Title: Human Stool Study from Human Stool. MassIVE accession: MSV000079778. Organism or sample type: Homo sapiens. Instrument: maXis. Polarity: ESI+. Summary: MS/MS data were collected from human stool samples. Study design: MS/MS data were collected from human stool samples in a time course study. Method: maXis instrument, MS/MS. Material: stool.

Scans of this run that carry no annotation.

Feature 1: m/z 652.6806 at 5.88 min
peakList = [(133.078, 100), (177.101, 71), (102.061, 38), (124.073, 28), (144.068, 27), (146.084, 22), (155.089, 21), (166.079, 18), (188.090, 16), (221.124, 14)]

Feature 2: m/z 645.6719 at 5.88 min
peakList = [(177.101, 100), (133.078, 96), (144.068, 51), (166.079, 41), (102.061, 34), (124.073, 26), (146.084, 21), (221.125, 20), (188.091, 18), (643.647, 15)]

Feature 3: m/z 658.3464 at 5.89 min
peakList = [(133.077, 100), (177.101, 64), (144.068, 37), (166.079, 33), (221.124, 21), (102.061, 19), (146.084, 19), (124.073, 18), (188.092, 16), (155.089, 13)]

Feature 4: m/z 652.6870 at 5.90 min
peakList = [(133.078, 100), (177.101, 61), (102.061, 41), (124.073, 35), (155.090, 23), (144.068, 22), (146.085, 20), (166.079, 14), (221.124, 13), (188.091, 8)]

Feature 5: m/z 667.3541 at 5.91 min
peakList = [(133.078, 100), (177.101, 52), (102.061, 29), (124.073, 29), (144.068, 23), (146.085, 21), (155.089, 21), (166.080, 14), (221.125, 13), (188.092, 8)]

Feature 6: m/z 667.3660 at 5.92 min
peakList = [(133.079, 100), (177.103, 55), (102.062, 45), (124.074, 37), (144.069, 21), (166.080, 17), (155.090, 17), (146.086, 16), (221.126, 11), (188.092, 8)]

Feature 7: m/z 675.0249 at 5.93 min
peakList = [(133.079, 100), (177.102, 66), (144.069, 51), (102.062, 35), (166.081, 35), (221.125, 22), (188.093, 22), (124.074, 20), (146.086, 15), (155.090, 14)]

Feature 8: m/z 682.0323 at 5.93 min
peakList = [(133.079, 100), (177.102, 59), (102.062, 34), (124.074, 29), (146.086, 25), (166.080, 21), (155.090, 20), (144.069, 18), (221.126, 14), (188.093, 14)]

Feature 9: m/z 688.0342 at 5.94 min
peakList = [(133.079, 100), (177.102, 72), (144.069, 54), (166.080, 35), (221.125, 25), (102.062, 23), (188.093, 20), (124.074, 18), (146.086, 18), (155.090, 17)]

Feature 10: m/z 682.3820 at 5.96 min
peakList = [(133.080, 100), (177.105, 42), (102.062, 38), (124.075, 27), (146.087, 18), (155.092, 15), (188.096, 14), (144.071, 13), (166.082, 11), (221.129, 11)]

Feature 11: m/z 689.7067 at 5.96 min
peakList = [(133.080, 100), (177.105, 69), (144.071, 53), (102.063, 29), (221.129, 28), (124.075, 27), (166.082, 27), (188.093, 21), (146.087, 19), (210.108, 16)]

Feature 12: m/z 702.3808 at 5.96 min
peakList = [(133.080, 100), (177.105, 78), (144.070, 59), (166.082, 50), (188.094, 28), (102.063, 26), (124.075, 25), (221.128, 21), (210.107, 18), (146.088, 13)]

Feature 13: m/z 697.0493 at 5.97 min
peakList = [(133.080, 100), (177.104, 60), (124.075, 36), (102.063, 36), (144.071, 25), (155.091, 20), (166.083, 18), (146.088, 18), (188.094, 15), (117.087, 10)]

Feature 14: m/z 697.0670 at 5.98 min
peakList = [(133.082, 100), (177.107, 66), (102.064, 52), (124.077, 42), (146.088, 26), (155.094, 22), (144.073, 22), (188.098, 14), (221.133, 13), (166.085, 12)]

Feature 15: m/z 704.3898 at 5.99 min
peakList = [(133.082, 100), (177.107, 90), (144.073, 51), (166.085, 41), (188.096, 31), (124.077, 30), (146.089, 26), (102.064, 26), (155.093, 25), (221.132, 23)]

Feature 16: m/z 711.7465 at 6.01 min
peakList = [(133.083, 100), (177.108, 60), (124.077, 48), (102.065, 38), (144.072, 35), (166.085, 27), (146.091, 18), (221.134, 18), (188.100, 15), (155.094, 15)]

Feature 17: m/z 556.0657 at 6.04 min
peakList = [(133.083, 100), (177.109, 62), (102.066, 38), (144.074, 33), (124.078, 28), (166.087, 28), (221.133, 17), (146.091, 15), (168.101, 11), (155.095, 11)]

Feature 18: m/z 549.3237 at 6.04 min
peakList = [(300.177, 100), (299.169, 50), (549.332, 31), (301.180, 21), (425.259, 15), (133.084, 14), (177.109, 13), (424.252, 12), (102.066, 9), (144.074, 9)]

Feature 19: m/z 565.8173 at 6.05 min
peakList = [(133.083, 100), (177.108, 52), (102.066, 41), (124.078, 30), (146.090, 24), (144.074, 24), (221.133, 19), (166.086, 15), (210.112, 11), (188.097, 11)]

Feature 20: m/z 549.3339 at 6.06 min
peakList = [(300.178, 100), (299.171, 53), (549.336, 24), (425.258, 19), (301.181, 18), (133.084, 14), (424.254, 13), (144.075, 9), (426.264, 7), (177.109, 7)]

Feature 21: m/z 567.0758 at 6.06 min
peakList = [(133.084, 100), (177.109, 76), (102.066, 75), (124.079, 58), (144.075, 37), (146.092, 31), (166.087, 18), (168.104, 16), (221.134, 16), (188.100, 12)]

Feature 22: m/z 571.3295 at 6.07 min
peakList = [(133.084, 100), (177.109, 76), (102.067, 48), (144.074, 44), (166.087, 35), (146.092, 34), (124.078, 30), (221.134, 22), (188.101, 19), (155.094, 17)]

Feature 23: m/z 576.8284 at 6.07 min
peakList = [(133.083, 100), (177.109, 59), (102.066, 39), (146.092, 34), (144.073, 32), (124.079, 24), (166.087, 22), (221.135, 20), (155.096, 17), (210.114, 15)]

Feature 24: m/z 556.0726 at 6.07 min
peakList = [(133.084, 100), (177.109, 86), (102.066, 43), (124.079, 41), (144.075, 30), (134.085, 23), (166.086, 22), (131.058, 19), (146.091, 15), (155.094, 15)]

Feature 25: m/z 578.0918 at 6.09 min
peakList = [(133.086, 100), (177.111, 57), (102.067, 47), (144.077, 37), (124.080, 32), (146.094, 17), (221.138, 16), (188.103, 15), (422.244, 15), (166.089, 15)]

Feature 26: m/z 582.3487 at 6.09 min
peakList = [(133.085, 100), (177.112, 92), (102.067, 47), (124.079, 43), (144.076, 41), (146.094, 40), (166.091, 35), (221.139, 35), (188.102, 29), (569.311, 21)]

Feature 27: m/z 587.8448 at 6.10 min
peakList = [(466.233, 100), (133.085, 45), (177.111, 40), (299.138, 40), (102.068, 27), (464.218, 24), (144.075, 23), (166.091, 17), (146.093, 17), (124.080, 15)]

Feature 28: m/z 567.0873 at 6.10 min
peakList = [(133.085, 100), (177.114, 72), (102.067, 67), (124.080, 46), (146.095, 43), (144.078, 29), (277.095, 25), (221.139, 24), (117.089, 20), (427.223, 19)]

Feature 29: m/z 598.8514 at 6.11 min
peakList = [(133.086, 100), (177.112, 83), (102.069, 47), (124.078, 47), (144.077, 38), (146.096, 36), (166.087, 33), (188.106, 19), (254.151, 19), (160.047, 19)]

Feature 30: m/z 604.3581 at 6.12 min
peakList = [(133.086, 100), (177.112, 83), (144.077, 50), (166.089, 37), (102.067, 31), (124.080, 23), (199.126, 22), (147.036, 21), (182.058, 20), (601.666, 18)]

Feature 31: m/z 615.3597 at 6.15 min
peakList = [(180.100, 100), (133.084, 74), (144.075, 41), (221.135, 39), (177.112, 38), (124.081, 38), (166.090, 32), (188.100, 20), (147.034, 20), (210.114, 18)]

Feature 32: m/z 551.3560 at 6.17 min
peakList = [(426.272, 100), (300.182, 78), (301.189, 77), (551.356, 52), (299.172, 27), (427.273, 24), (549.341, 18), (425.263, 16), (302.188, 16), (133.086, 14)]

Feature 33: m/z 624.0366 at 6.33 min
peakList = [(622.028, 100), (540.006, 14), (558.020, 6), (477.990, 5), (455.989, 5), (331.954, 4), (475.994, 4), (415.972, 4), (622.128, 4), (541.012, 3)]

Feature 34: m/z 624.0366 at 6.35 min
peakList = [(622.030, 100), (540.005, 14), (477.987, 7), (558.013, 7), (455.985, 5), (475.992, 5), (393.969, 5), (331.956, 3), (541.007, 3), (290.925, 2)]

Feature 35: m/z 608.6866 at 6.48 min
peakList = [(168.101, 100), (275.175, 64), (293.184, 62), (150.090, 29), (166.086, 21), (144.073, 19), (233.165, 15), (146.089, 15), (294.184, 13), (294.226, 13)]

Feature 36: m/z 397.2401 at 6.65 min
peakList = [(133.969, 100), (159.104, 95), (235.049, 89), (185.124, 78), (165.025, 77), (181.031, 76), (179.142, 73), (184.211, 72), (327.223, 70), (148.080, 69)]

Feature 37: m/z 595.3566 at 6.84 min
peakList = [(133.086, 100), (102.067, 71), (177.112, 70), (124.081, 55), (146.094, 33), (168.105, 30), (188.103, 27), (131.060, 21), (190.119, 21), (221.137, 20)]

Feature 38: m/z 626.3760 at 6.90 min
peakList = [(623.029, 100), (133.085, 42), (177.109, 36), (624.028, 34), (146.093, 32), (168.105, 26), (541.008, 22), (124.081, 20), (102.068, 17), (174.073, 16)]

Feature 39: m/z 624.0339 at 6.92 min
peakList = [(622.029, 100), (540.007, 16), (393.970, 6), (558.015, 5), (477.987, 5), (413.975, 5), (415.971, 4), (455.989, 4), (475.992, 4), (351.960, 3)]

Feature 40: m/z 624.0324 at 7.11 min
peakList = [(622.028, 100), (540.006, 14), (477.990, 6), (475.994, 5), (558.013, 5), (455.986, 3), (393.971, 3), (413.972, 3), (415.974, 2), (457.980, 2)]

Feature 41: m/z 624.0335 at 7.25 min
peakList = [(622.029, 100), (540.004, 15), (477.990, 6), (455.988, 5), (558.018, 4), (475.997, 4), (413.976, 4), (624.031, 3), (541.009, 3), (393.973, 3)]

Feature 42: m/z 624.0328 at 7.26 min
peakList = [(622.028, 100), (540.006, 19), (477.987, 7), (393.970, 5), (455.984, 5), (475.992, 4), (413.977, 4), (558.019, 4), (331.955, 3), (415.969, 3)]

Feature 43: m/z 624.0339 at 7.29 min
peakList = [(622.029, 100), (540.007, 14), (558.017, 7), (477.989, 6), (624.034, 4), (455.987, 4), (475.993, 3), (393.968, 3), (457.981, 3), (413.974, 3)]

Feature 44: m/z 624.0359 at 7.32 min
peakList = [(622.029, 100), (540.005, 13), (477.991, 6), (558.017, 5), (455.985, 5), (475.993, 3), (393.969, 3), (125.990, 3), (624.033, 3), (413.977, 2)]

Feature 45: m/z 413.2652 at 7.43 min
peakList = [(413.265, 100), (171.126, 15), (313.206, 11), (141.962, 10), (293.194, 10), (110.112, 9), (194.050, 9), (224.931, 9), (315.081, 9), (173.134, 9)]

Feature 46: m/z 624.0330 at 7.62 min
peakList = [(622.028, 100), (540.005, 13), (477.989, 8), (475.992, 4), (393.968, 3), (558.019, 3), (624.036, 3), (413.976, 3), (455.987, 3), (331.955, 2)]

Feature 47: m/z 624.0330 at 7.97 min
peakList = [(622.029, 100), (540.006, 14), (477.991, 8), (393.971, 6), (558.014, 4), (475.997, 4), (455.987, 4), (413.977, 2), (353.958, 2), (415.970, 2)]

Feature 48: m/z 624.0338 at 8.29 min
peakList = [(622.030, 100), (540.006, 11), (477.988, 7), (475.992, 5), (558.020, 4), (393.970, 4), (415.970, 4), (559.026, 3), (413.978, 3), (624.030, 3)]

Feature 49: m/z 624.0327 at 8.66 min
peakList = [(622.029, 100), (540.006, 17), (477.987, 8), (558.013, 6), (413.977, 4), (393.971, 4), (415.969, 3), (624.036, 3), (331.950, 3), (125.991, 3)]

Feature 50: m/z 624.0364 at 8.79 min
peakList = [(622.029, 100), (540.004, 17), (477.988, 8), (558.016, 7), (475.994, 4), (413.979, 4), (393.967, 4), (624.038, 3), (351.964, 3), (541.010, 3)]

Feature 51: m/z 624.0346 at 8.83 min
peakList = [(622.029, 100), (540.006, 14), (477.986, 7), (558.015, 5), (393.974, 4), (413.982, 3), (415.969, 3), (624.033, 3), (475.995, 3), (455.991, 2)]

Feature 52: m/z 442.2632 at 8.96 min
peakList = [(155.009, 100), (98.984, 21), (229.047, 16), (215.006, 9), (241.049, 9), (296.136, 9), (149.101, 8), (172.986, 8), (133.105, 8), (162.009, 8)]

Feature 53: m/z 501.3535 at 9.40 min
peakList = [(501.355, 100), (499.366, 22), (337.268, 16), (147.117, 15), (282.123, 14), (207.045, 13), (336.195, 13), (351.230, 13), (270.971, 13), (190.977, 12)]

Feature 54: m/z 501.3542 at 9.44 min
peakList = [(501.356, 100), (499.278, 20), (327.182, 17), (146.984, 16), (177.163, 15), (153.125, 15), (289.137, 13), (499.368, 13), (231.172, 13), (126.091, 12)]

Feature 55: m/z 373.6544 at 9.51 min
peakList = [(252.128, 100), (222.115, 68), (141.023, 53), (282.137, 35), (223.115, 33), (231.120, 32), (142.029, 30), (183.036, 28), (283.146, 26), (247.929, 24)]

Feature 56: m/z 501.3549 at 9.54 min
peakList = [(501.357, 100), (499.370, 5), (342.917, 4), (173.134, 4), (328.157, 4), (284.204, 4), (445.211, 4), (305.020, 4), (230.915, 4), (356.150, 4)]

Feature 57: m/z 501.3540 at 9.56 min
peakList = [(501.355, 100), (499.377, 10), (224.094, 6), (377.266, 6), (165.055, 5), (182.082, 5), (476.133, 5), (499.411, 5), (139.055, 5), (260.059, 5)]

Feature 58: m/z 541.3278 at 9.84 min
peakList = [(541.329, 100), (213.112, 45), (263.068, 40), (415.250, 25), (265.070, 22), (476.340, 21), (433.261, 20), (451.272, 16), (397.243, 15), (475.340, 15)]

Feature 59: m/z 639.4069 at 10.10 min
peakList = [(639.406, 100), (363.209, 16), (341.211, 11), (327.228, 11), (301.135, 10), (364.214, 10), (345.239, 8), (363.171, 8), (325.212, 7), (302.142, 6)]

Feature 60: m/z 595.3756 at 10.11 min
peakList = [(595.378, 100), (319.221, 59), (301.139, 18), (302.143, 9), (317.207, 7), (149.018, 6), (303.136, 6), (320.226, 5), (397.244, 5), (384.457, 5)]

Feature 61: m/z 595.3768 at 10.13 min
peakList = [(595.379, 100), (319.224, 89), (301.139, 36), (320.224, 19), (317.202, 13), (302.139, 11), (133.082, 11), (257.121, 10), (361.098, 9), (470.258, 8)]

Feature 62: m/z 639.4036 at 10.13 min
peakList = [(639.405, 100), (363.209, 51), (301.142, 17), (319.218, 16), (357.231, 12), (371.216, 11), (327.225, 10), (618.834, 9), (335.126, 9), (163.065, 9)]

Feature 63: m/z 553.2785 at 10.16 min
peakList = [(553.276, 100), (551.355, 22), (509.254, 11), (525.284, 6), (481.270, 6), (535.261, 6), (526.290, 5), (524.229, 5), (421.209, 4), (453.269, 4)]

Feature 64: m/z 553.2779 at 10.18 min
peakList = [(553.276, 100), (551.351, 24), (509.251, 13), (535.271, 7), (510.255, 6), (525.284, 6), (465.227, 5), (301.136, 3), (421.205, 3), (453.265, 3)]

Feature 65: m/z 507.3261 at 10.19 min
peakList = [(507.326, 100), (339.286, 11), (147.080, 6), (451.274, 6), (353.199, 6), (269.215, 6), (437.250, 6), (299.121, 5), (350.172, 5), (140.067, 5)]

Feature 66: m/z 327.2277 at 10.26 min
peakList = [(327.227, 100), (186.219, 24), (121.098, 19), (161.134, 17), (293.158, 16), (170.102, 14), (136.932, 14), (120.079, 13), (183.072, 13), (149.124, 13)]

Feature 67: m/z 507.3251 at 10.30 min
peakList = [(507.324, 100), (147.115, 15), (339.289, 14), (375.245, 12), (339.227, 11), (337.269, 10), (289.116, 10), (313.275, 9), (107.086, 9), (155.007, 9)]

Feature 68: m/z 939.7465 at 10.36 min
peakList = [(639.483, 100), (357.229, 39), (640.487, 38), (339.219, 22), (375.239, 16), (641.489, 10), (358.233, 8), (340.221, 4), (376.241, 3)]

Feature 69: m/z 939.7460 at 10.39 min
peakList = [(639.482, 100), (640.485, 44), (357.228, 39), (339.218, 19), (375.239, 19), (641.485, 10), (358.231, 7), (340.222, 4), (376.240, 3)]

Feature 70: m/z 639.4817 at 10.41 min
peakList = [(357.229, 100), (339.218, 86), (375.239, 31), (321.208, 28), (340.222, 25), (337.269, 25), (358.231, 22), (639.480, 20), (323.254, 16), (376.244, 15)]

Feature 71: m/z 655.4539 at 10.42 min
peakList = [(355.189, 100), (337.179, 75), (336.174, 35), (338.182, 22), (339.182, 15), (356.192, 15), (357.191, 14), (351.249, 13), (299.112, 13), (354.186, 12)]

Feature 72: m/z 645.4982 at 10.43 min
peakList = [(345.236, 100), (346.237, 29), (343.216, 10), (319.222, 6), (323.252, 6), (327.227, 5), (345.190, 5), (363.203, 5), (351.253, 5), (361.222, 4)]

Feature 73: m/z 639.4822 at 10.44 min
peakList = [(339.219, 100), (357.228, 86), (375.238, 33), (321.206, 24), (340.223, 22), (639.485, 20), (337.268, 19), (323.255, 15), (358.231, 13), (376.244, 9)]

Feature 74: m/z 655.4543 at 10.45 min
peakList = [(355.190, 100), (337.180, 79), (336.173, 41), (359.254, 34), (356.192, 29), (351.249, 16), (339.181, 16), (354.187, 15), (271.084, 14), (357.191, 14)]

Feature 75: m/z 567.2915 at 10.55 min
peakList = [(567.292, 100), (537.245, 9), (538.252, 6), (508.276, 4), (509.282, 3), (551.268, 3), (357.213, 3), (210.080, 2), (493.275, 2), (480.298, 2)]

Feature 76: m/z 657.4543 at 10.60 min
peakList = [(355.189, 100), (321.236, 85), (337.178, 79), (359.249, 47), (336.173, 35), (339.179, 31), (357.191, 27), (356.194, 26), (354.182, 25), (373.188, 23)]

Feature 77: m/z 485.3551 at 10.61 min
peakList = [(485.353, 100), (321.271, 29), (245.225, 11), (323.271, 10), (327.222, 8), (357.226, 7), (247.206, 7), (187.148, 7), (483.336, 7), (109.109, 7)]

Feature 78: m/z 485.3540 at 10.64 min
peakList = [(485.352, 100), (321.271, 32), (373.216, 21), (355.213, 20), (151.072, 18), (188.066, 17), (308.146, 14), (175.168, 14), (483.338, 12), (322.281, 12)]

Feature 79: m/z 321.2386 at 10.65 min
peakList = [(321.235, 100), (113.058, 12), (161.134, 10), (135.114, 10), (287.234, 9), (173.128, 9), (109.101, 9), (133.102, 9), (217.192, 9), (155.035, 8)]

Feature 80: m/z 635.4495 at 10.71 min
peakList = [(355.211, 100), (337.205, 79), (321.238, 44), (373.223, 44), (635.447, 42), (356.214, 22), (374.223, 18), (299.251, 14), (338.207, 14), (281.249, 11)]

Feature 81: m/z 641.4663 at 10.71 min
peakList = [(343.218, 100), (299.255, 21), (344.220, 20), (281.244, 10), (141.125, 9), (345.232, 8), (253.247, 7), (321.239, 7), (245.221, 6), (300.256, 6)]

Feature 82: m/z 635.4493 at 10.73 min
peakList = [(355.212, 100), (337.204, 67), (373.224, 67), (321.238, 46), (635.444, 43), (356.216, 36), (338.209, 32), (299.255, 16), (374.226, 13), (339.230, 12)]

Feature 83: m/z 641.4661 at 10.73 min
peakList = [(343.219, 100), (344.221, 26), (299.253, 14), (321.234, 9), (141.125, 9), (263.236, 6), (281.245, 6), (345.225, 5), (359.202, 5), (323.291, 5)]

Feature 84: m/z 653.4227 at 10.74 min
peakList = [(371.184, 100), (373.184, 55), (353.173, 41), (271.081, 30), (355.174, 28), (372.187, 24), (215.056, 20), (375.180, 19), (653.422, 17), (651.419, 17)]

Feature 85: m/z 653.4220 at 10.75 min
peakList = [(371.184, 100), (373.185, 57), (353.174, 32), (355.175, 31), (271.081, 27), (215.055, 24), (372.187, 21), (653.421, 20), (375.181, 17), (651.424, 16)]

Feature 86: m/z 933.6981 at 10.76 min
peakList = [(635.448, 100), (636.452, 45), (355.212, 26), (637.456, 10), (373.222, 9), (337.201, 9), (356.215, 5), (338.206, 3), (374.224, 2), (343.219, 2)]

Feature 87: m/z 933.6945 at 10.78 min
peakList = [(635.449, 100), (636.453, 42), (355.211, 25), (373.222, 11), (637.454, 11), (337.201, 10), (356.214, 4), (374.227, 3), (638.455, 2), (639.443, 2)]

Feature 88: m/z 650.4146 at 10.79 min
peakList = [(371.184, 100), (353.174, 43), (373.185, 32), (370.189, 26), (352.169, 25), (372.187, 23), (350.151, 21), (215.055, 18), (271.081, 17), (355.175, 14)]

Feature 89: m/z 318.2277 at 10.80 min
peakList = [(141.125, 100), (123.115, 93), (253.251, 68), (165.089, 66), (109.099, 62), (137.128, 62), (107.082, 51), (263.228, 49), (161.129, 45), (245.225, 45)]

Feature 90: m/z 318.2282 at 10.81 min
peakList = [(141.125, 100), (253.248, 40), (133.102, 36), (95.085, 36), (109.098, 34), (245.221, 34), (107.083, 31), (281.241, 30), (123.115, 25), (97.097, 23)]

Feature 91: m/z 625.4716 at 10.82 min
peakList = [(327.226, 100), (321.236, 31), (328.229, 23), (622.019, 15), (322.240, 10), (623.022, 10), (329.237, 9), (323.244, 7), (477.985, 4), (540.001, 4)]

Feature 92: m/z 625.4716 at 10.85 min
peakList = [(327.225, 100), (321.235, 32), (622.022, 24), (328.230, 21), (623.025, 14), (322.238, 11), (323.241, 6), (329.235, 5), (540.000, 5), (325.208, 4)]

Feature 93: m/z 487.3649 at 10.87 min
peakList = [(355.210, 100), (373.219, 50), (337.199, 46), (485.357, 36), (356.214, 22), (338.206, 18), (374.222, 18), (321.237, 16), (141.126, 11), (484.349, 9)]

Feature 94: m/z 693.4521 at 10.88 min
peakList = [(371.183, 100), (395.202, 29), (373.183, 27), (388.185, 25), (370.179, 23), (397.199, 22), (372.182, 21), (375.176, 21), (321.236, 19), (374.186, 18)]

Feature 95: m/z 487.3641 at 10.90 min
peakList = [(355.211, 100), (373.222, 69), (337.198, 39), (485.353, 34), (338.199, 26), (141.125, 19), (356.210, 18), (374.230, 18), (377.236, 17), (378.214, 15)]

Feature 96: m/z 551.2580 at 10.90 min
peakList = [(551.257, 100), (523.261, 41), (495.269, 11), (524.264, 11), (451.242, 8), (496.273, 7), (536.236, 7), (452.240, 5), (508.244, 5), (423.245, 4)]

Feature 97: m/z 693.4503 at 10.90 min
peakList = [(371.185, 100), (374.186, 64), (321.233, 49), (388.188, 41), (370.176, 40), (373.187, 36), (395.212, 33), (356.175, 32), (372.182, 31), (376.190, 31)]

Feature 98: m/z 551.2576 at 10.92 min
peakList = [(551.256, 100), (523.264, 43), (524.267, 14), (495.267, 12), (451.245, 11), (496.270, 10), (536.235, 8), (508.239, 7), (522.249, 5), (452.244, 5)]

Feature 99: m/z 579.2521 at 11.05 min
peakList = [(535.265, 100), (536.265, 38), (537.274, 19), (538.284, 5), (579.249, 5), (489.262, 5), (506.227, 4), (462.236, 3), (507.271, 3), (434.230, 3)]

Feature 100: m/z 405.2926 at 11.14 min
peakList = [(151.073, 100), (152.077, 15), (191.105, 13), (123.078, 6), (177.089, 6), (205.120, 5), (150.068, 4), (387.279, 4), (173.086, 3), (135.075, 3)]

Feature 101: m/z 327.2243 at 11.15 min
peakList = [(327.222, 100), (199.117, 18), (325.213, 16), (137.091, 15), (233.899, 15), (246.970, 12), (228.189, 12), (178.894, 12), (135.119, 11), (208.153, 11)]

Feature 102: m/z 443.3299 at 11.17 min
peakList = [(443.327, 100), (165.088, 26), (144.096, 16), (283.140, 15), (150.142, 14), (107.087, 14), (291.101, 14), (140.070, 13), (163.008, 13), (282.099, 13)]

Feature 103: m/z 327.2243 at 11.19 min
peakList = [(327.224, 100), (304.189, 10), (325.210, 10), (267.160, 9), (215.195, 8), (194.106, 7), (115.973, 7), (214.988, 6), (240.981, 6), (105.070, 6)]

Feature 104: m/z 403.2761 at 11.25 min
peakList = [(151.073, 100), (191.102, 15), (303.181, 13), (403.277, 11), (177.088, 9), (161.128, 9), (231.130, 8), (205.122, 8), (285.171, 7), (123.077, 7)]

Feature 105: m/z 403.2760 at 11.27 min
peakList = [(151.073, 100), (191.105, 19), (303.177, 10), (386.279, 9), (403.273, 9), (152.076, 9), (177.088, 8), (285.168, 7), (205.116, 6), (343.214, 6)]

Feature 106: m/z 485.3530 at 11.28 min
peakList = [(485.354, 100), (313.273, 12), (321.280, 10), (161.982, 9), (455.196, 9), (188.031, 8), (362.294, 8), (161.047, 8), (483.397, 8), (198.998, 8)]

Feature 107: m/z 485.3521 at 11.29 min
peakList = [(485.352, 100), (109.100, 13), (483.327, 13), (321.314, 10), (358.934, 9), (199.035, 8), (209.121, 8), (256.210, 8), (233.064, 8), (215.035, 8)]

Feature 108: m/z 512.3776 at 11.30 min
peakList = [(142.024, 100), (147.115, 34), (123.115, 32), (369.347, 28), (177.109, 24), (341.293, 22), (109.096, 19), (149.127, 19), (175.145, 17), (335.186, 17)]

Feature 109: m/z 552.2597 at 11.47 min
peakList = [(552.260, 100), (509.242, 42), (477.249, 31), (451.239, 26), (463.204, 26), (188.012, 24), (435.204, 23), (164.919, 21), (464.201, 21), (510.247, 19)]

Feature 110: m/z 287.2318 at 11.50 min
peakList = [(287.231, 100), (285.214, 42), (161.093, 37), (213.158, 37), (217.150, 37), (185.129, 34), (121.100, 29), (147.114, 29), (119.082, 26), (145.098, 26)]

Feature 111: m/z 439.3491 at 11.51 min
peakList = [(203.176, 100), (191.176, 57), (147.114, 39), (205.191, 34), (189.159, 33), (149.131, 27), (217.187, 25), (133.099, 23), (161.128, 22), (135.114, 20)]

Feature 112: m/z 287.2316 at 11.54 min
peakList = [(287.233, 100), (105.068, 45), (285.219, 40), (147.114, 39), (133.098, 32), (189.120, 30), (171.114, 28), (213.158, 28), (269.220, 28), (149.128, 28)]

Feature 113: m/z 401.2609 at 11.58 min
peakList = [(401.260, 100), (113.060, 16), (115.965, 12), (163.142, 12), (117.957, 11), (161.961, 10), (247.927, 10), (121.102, 9), (174.983, 7), (311.180, 7)]

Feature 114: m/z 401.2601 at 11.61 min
peakList = [(401.258, 100), (125.019, 14), (119.084, 9), (135.117, 9), (107.086, 8), (399.307, 8), (160.969, 8), (187.165, 7), (159.085, 6), (337.997, 6)]

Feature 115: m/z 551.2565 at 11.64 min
peakList = [(551.257, 100), (523.261, 28), (524.264, 11), (495.265, 8), (463.205, 4), (549.242, 4), (435.210, 4), (423.248, 4), (525.271, 3), (496.270, 3)]

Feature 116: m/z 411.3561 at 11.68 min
peakList = [(149.093, 100), (149.129, 48), (189.127, 43), (241.122, 38), (191.103, 37), (288.921, 36), (202.019, 35), (175.142, 34), (295.092, 33), (215.177, 32)]

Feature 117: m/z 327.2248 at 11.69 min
peakList = [(327.222, 100), (235.894, 12), (128.983, 12), (177.162, 10), (203.142, 10), (235.163, 10), (134.096, 9), (176.079, 9), (265.041, 9), (301.160, 9)]

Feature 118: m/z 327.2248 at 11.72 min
peakList = [(327.225, 100), (325.217, 16), (325.278, 12), (112.966, 12), (78.996, 12), (173.095, 12), (209.092, 12), (261.891, 12), (126.964, 11), (211.858, 10)]
